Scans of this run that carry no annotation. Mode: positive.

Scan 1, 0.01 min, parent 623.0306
540.007	999
623.030	807
558.016	424
477.996	406
455.987	327
393.971	281
413.977	240
331.953	223
541.000	199
415.977	136
457.988	128
289.941	125
560.022	122
475.987	113

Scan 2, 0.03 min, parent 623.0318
623.033	999
540.005	972
455.987	514
558.019	406
331.948	358
477.994	316
475.996	267
541.016	252
413.975	251
352.945	192
393.972	157
354.945	152
248.978	151
353.956	148

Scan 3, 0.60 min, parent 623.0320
623.032	999
540.006	782
477.988	371
475.993	346
558.018	269
413.971	192
541.002	192
125.991	185
351.956	180
393.972	153
457.982	144
352.945	139
455.988	126
414.951	118

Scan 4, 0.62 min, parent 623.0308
540.008	999
623.035	900
558.017	630
477.987	493
475.994	360
393.972	268
331.950	236
415.977	232
455.991	211
287.942	207
417.958	202
540.995	193
267.940	189
373.965	185

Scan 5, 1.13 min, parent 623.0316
623.033	999
540.006	996
558.016	289
415.972	265
477.991	263
331.955	222
475.990	171
353.954	162
559.021	162
99.991	127
351.955	127
413.984	127
334.939	125
329.965	124

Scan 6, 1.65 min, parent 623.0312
540.008	999
623.028	757
558.021	433
393.970	343
287.945	236
541.025	233
477.987	227
290.917	225
455.989	224
478.986	198
351.964	193
542.013	169
125.990	156
415.970	153

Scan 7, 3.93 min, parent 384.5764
205.130	999
183.150	349
156.138	323
178.118	270
206.135	178
184.150	129
185.155	104
123.124	97
297.969	90
277.015	89
196.127	88
313.209	85
199.164	83
339.227	83

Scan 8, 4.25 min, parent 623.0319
540.002	999
623.031	866
558.019	480
477.994	338
393.968	332
331.954	265
455.990	177
269.936	174
415.968	153
284.909	150
495.014	145
87.996	129
289.948	127
456.026	127

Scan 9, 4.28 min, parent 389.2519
389.251	999
149.023	699
145.052	231
80.949	199
77.900	188
245.156	188
284.691	185
372.135	182
242.996	180
177.934	161
189.016	161
159.059	150
123.109	147
178.116	147

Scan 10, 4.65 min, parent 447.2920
447.294	999
185.986	112
269.990	111
228.981	100
330.848	94
395.229	87
319.020	86
188.947	81
151.008	80
279.130	78
246.985	75
389.253	73
235.122	72
136.087	69

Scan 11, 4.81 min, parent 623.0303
540.006	999
623.033	590
413.977	527
477.987	371
393.969	306
558.017	306
351.959	246
415.972	227
331.958	213
541.006	202
542.018	183
227.961	176
559.010	172
329.955	153

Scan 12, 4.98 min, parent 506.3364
506.336	999
357.228	322
212.852	304
233.968	282
339.223	245
175.027	241
304.223	241
416.983	241
145.046	236
301.159	232
356.038	222
302.903	218
398.822	213
399.048	209

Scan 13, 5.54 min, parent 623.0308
623.032	999
540.006	980
621.418	669
477.985	605
393.975	536
413.977	417
558.013	261
541.000	249
475.992	234
415.974	207
478.985	200
291.936	197
331.954	190
395.964	190

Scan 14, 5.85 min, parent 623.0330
540.004	999
623.029	980
413.972	365
477.991	365
558.012	315
455.991	294
621.421	265
245.931	237
393.973	218
475.990	211
315.159	201
113.064	180
331.125	180
498.261	180

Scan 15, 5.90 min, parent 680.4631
680.462	999
151.006	302
437.189	264
595.008	233
181.085	230
480.230	226
497.112	226
538.959	218
465.224	214
166.982	210
287.128	210
513.052	203
376.843	199
504.077	199

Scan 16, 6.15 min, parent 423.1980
423.199	999
221.970	145
127.025	135
285.940	135
154.158	123
113.001	121
119.088	121
96.937	115
177.095	105
165.110	103
149.011	102
284.198	102
312.876	102
157.007	92

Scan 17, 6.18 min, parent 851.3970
437.191	999
438.197	272
439.195	205
166.982	131
741.155	124
808.000	122
406.284	106
314.160	104
398.949	102
468.144	102
674.912	102
439.383	99
579.008	99
415.216	97

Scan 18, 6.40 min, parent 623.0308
623.025	999
540.005	785
475.994	498
558.014	433
477.989	304
457.986	298
373.965	216
393.970	207
415.987	196
455.990	194
395.961	185
541.004	185
428.686	165
141.000	162

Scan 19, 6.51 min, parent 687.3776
409.190	999
410.194	336
353.164	233
317.138	172
335.154	170
411.190	158
336.157	154
323.158	141
413.267	125
261.160	122
275.292	93
409.372	92
162.860	91
354.167	89

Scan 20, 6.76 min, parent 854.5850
854.593	999
184.072	260
119.095	238
735.333	215
175.132	206
120.077	167
690.322	154
753.055	151
507.981	148
609.982	148
283.920	145
617.023	145
807.434	145
650.880	141

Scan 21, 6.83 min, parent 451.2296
451.231	999
120.088	102
344.136	92
248.810	89
188.920	83
279.173	77
279.203	77
329.126	77
448.695	77
335.179	75
362.235	72
238.963	69
313.270	69
393.217	60

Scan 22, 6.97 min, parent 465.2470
465.244	999
165.097	136
112.083	130
342.093	128
235.150	122
450.250	118
371.157	116
164.933	108
266.886	108
355.093	108
447.298	106
198.982	104
242.956	104
278.914	104

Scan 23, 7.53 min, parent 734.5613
184.072	999
185.081	235
592.537	225
599.502	153
234.233	147
339.213	147
591.527	137
81.071	135
505.274	135
207.097	131
59.978	125
713.393	123
715.609	118
218.151	112

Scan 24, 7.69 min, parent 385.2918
385.292	999
324.324	161
99.092	128
207.171	121
369.161	112
135.053	105
325.332	94
330.227	90
148.098	87
383.261	85
331.210	82
303.157	80
153.094	78
324.214	75

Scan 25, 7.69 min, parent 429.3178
429.319	999
202.107	117
335.201	117
303.167	113
233.036	111
389.207	111
311.289	109
135.113	85
193.151	85
282.271	83
212.991	81
284.932	81
388.211	81
222.018	79

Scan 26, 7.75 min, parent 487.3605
487.362	999
239.135	141
230.108	139
243.074	120
247.054	111
265.188	109
353.178	107
182.863	102
152.075	91
339.224	91
311.345	87
371.161	85
454.334	85
477.754	85

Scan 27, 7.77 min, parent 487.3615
487.361	999
79.057	143
165.923	143
362.232	116
444.239	114
276.807	106
485.257	106
457.331	94
433.830	90
430.982	88
228.227	86
247.029	84
302.728	80
320.186	78

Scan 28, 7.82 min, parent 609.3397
609.341	999
580.316	134
416.700	125
298.159	123
264.169	121
348.290	117
351.037	117
300.298	114
94.922	110
374.247	110
492.284	110
169.087	108
337.224	103
313.263	101

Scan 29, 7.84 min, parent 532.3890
290.208	999
117.095	701
175.134	681
532.394	556
157.120	503
192.125	483
137.105	443
281.140	423
363.193	417
99.005	404
195.151	404
99.082	397
337.717	397
280.161	390

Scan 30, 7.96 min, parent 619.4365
540.013	999
619.445	863
351.963	538
455.994	514
228.975	473
558.020	431
476.017	426
433.984	402
270.971	390
475.987	384
265.272	372
477.984	372
175.024	367
602.025	367

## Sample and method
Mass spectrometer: maXis
Run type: blank
Dataset: CF Strains ASM Media
Keywords: Cystic Fibrosis, isolates, pathogen
Repository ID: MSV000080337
